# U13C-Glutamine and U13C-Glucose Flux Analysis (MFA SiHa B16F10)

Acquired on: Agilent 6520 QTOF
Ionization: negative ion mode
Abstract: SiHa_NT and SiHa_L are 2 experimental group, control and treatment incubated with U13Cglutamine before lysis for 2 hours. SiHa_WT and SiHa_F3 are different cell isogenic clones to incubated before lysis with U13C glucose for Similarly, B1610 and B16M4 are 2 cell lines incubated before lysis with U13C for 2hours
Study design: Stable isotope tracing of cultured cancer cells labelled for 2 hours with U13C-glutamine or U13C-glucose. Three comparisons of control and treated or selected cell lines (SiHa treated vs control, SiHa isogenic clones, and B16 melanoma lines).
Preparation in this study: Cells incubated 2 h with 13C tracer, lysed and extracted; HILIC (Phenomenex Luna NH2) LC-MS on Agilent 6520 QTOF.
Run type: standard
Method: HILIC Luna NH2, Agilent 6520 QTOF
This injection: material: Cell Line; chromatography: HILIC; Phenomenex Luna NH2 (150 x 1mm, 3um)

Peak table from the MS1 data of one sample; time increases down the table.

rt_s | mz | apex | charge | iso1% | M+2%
1258 | 356.995 | 1.4e3 | - | - | -
1258 | 514.946 | 1.3e3 | 1 | 37 | -
1258 | 334.145 | 8.4e2 | - | - | -
1258 | 463.281 | 8.3e2 | - | - | -
1258 | 444.954 | 7.2e2 | - | - | -
1259 | 235.111 | 9.4e2 | - | - | -
1259 | 476.311 | 9.3e2 | - | - | -
1259 | 265.006 | 8.7e2 | - | - | -
1259 | 285.100 | 8.6e2 | - | - | -
1259 | 448.267 | 8.6e2 | - | - | -
1259 | 217.102 | 7.3e2 | - | - | -
1260 | 459.303 | 1.2e3 | - | - | -
1260 | 155.060 | 1.1e3 | - | - | -
1260 | 276.883 | 9.5e2 | - | - | -
1260 | 235.180 | 7.8e2 | - | - | -
1261 | 561.812 | 9.3e2 | - | - | -
1261 | 690.764 | 9.2e2 | 1 | 40 | -
1261 | 559.813 | 8.1e2 | - | - | -
1261 | 733.768 | 7.7e2 | - | - | -
1261 | 538.951 | 7.5e2 | - | - | -
1261 | 493.319 | 7.3e2 | - | - | -
1262 | 233.046 | 1.2e3 | - | - | -
1262 | 141.017 | 1.1e3 | - | - | -
1262 | 177.039 | 1.1e3 | - | - | -
1262 | 271.094 | 9.1e2 | - | - | -
1263 | 597.810 | 9.1e2 | - | - | -
1263 | 317.888 | 9.0e2 | - | - | -
1263 | 475.036 | 7.6e2 | - | - | -
1264 | 491.802 | 1.1e3 | - | - | -
1264 | 463.277 | 8.5e2 | - | - | -
1264 | 581.364 | 8.1e2 | - | - | -
1265 | 285.051 | 1.0e3 | - | - | -
1265 | 701.797 | 8.9e2 | - | - | -
1266 | 607.381 | 1.0e3 | - | - | -
1266 | 351.862 | 1.0e3 | - | - | -
1266 | 312.983 | 9.2e2 | - | - | -
1266 | 271.098 | 8.9e2 | - | - | -
1266 | 376.854 | 8.7e2 | - | - | -
1268 | 275.878 | 1.2e3 | - | - | -
1268 | 210.927 | 1.1e3 | - | - | -
1269 | 478.838 | 1.6e3 | - | - | -
1269 | 254.955 | 8.8e2 | - | - | -
1269 | 598.815 | 7.8e2 | - | - | -
1269 | 733.761 | 7.1e2 | - | - | -
1270 | 658.791 | 1.4e3 | - | - | -
1270 | 379.908 | 1.2e3 | - | - | -
1270 | 261.128 | 1.0e3 | - | - | -
1271 | 177.899 | 7.9e2 | - | - | -
1271 | 437.970 | 7.6e2 | - | - | -
1272 | 461.296 | 1.2e3 | - | - | -
1272 | 319.890 | 7.9e2 | - | - | -
1273 | 597.821 | 1.1e3 | - | - | -
1274 | 191.021 | 7.5e2 | - | - | -
1275 | 210.929 | 1.1e3 | - | - | -
1275 | 320.889 | 1.0e3 | - | - | -
1275 | 473.286 | 8.6e2 | - | - | -
1275 | 555.822 | 7.3e2 | - | - | -
1276 | 551.817 | 1.3e3 | - | - | -
1276 | 593.783 | 8.5e2 | - | - | -
1277 | 690.764 | 8.5e2 | - | - | -
1278 | 400.862 | 1.1e3 | - | - | -
1278 | 417.872 | 9.1e2 | - | - | -
1278 | 562.831 | 9.0e2 | - | - | -
1278 | 276.930 | 8.9e2 | - | - | -
1278 | 211.083 | 7.7e2 | - | - | -
1279 | 461.288 | 1.3e3 | - | - | -
1279 | 786.753 | 8.3e2 | - | - | -
1279 | 422.865 | 7.2e2 | - | - | -
1280 | 276.879 | 1.2e3 | - | - | -
1280 | 198.953 | 9.9e2 | - | - | -
1280 | 379.904 | 9.7e2 | - | - | -
1280 | 217.099 | 8.0e2 | - | - | -
1280 | 254.957 | 8.0e2 | - | - | -
1280 | 120.035 | 7.3e2 | - | - | -
1280 | 684.792 | 7.0e2 | - | - | -
1281 | 516.821 | 1.2e3 | - | - | -
1281 | 177.041 | 1.1e3 | - | - | -
1281 | 318.149 | 9.4e2 | - | - | -
1281 | 285.099 | 8.4e2 | - | - | -
1283 | 674.792 | 9.3e2 | - | - | -
1284 | 264.009 | 1.2e3 | - | - | -
1284 | 597.815 | 1.1e3 | - | - | -
1284 | 459.831 | 1.1e3 | - | - | -
1284 | 265.006 | 9.9e2 | - | - | -
1284 | 381.903 | 8.3e2 | - | - | -
1284 | 146.028 | 7.7e2 | - | - | -
1285 | 551.814 | 1.2e3 | - | - | -
1285 | 561.814 | 1.1e3 | - | - | -
1285 | 351.863 | 1.1e3 | - | - | -
1285 | 177.896 | 1.1e3 | - | - | -
1285 | 654.751 | 7.8e2 | - | - | -
1285 | 252.924 | 7.1e2 | - | - | -
1286 | 254.907 | 1.2e3 | - | - | -
1286 | 235.113 | 1.1e3 | - | - | -
1286 | 198.956 | 1.0e3 | - | - | -
1286 | 672.755 | 1.0e3 | - | - | -
1286 | 450.292 | 9.8e2 | - | - | -
1287 | 736.765 | 8.3e2 | - | - | -
1287 | 489.292 | 8.2e2 | - | - | -
1287 | 543.852 | 7.9e2 | - | - | -
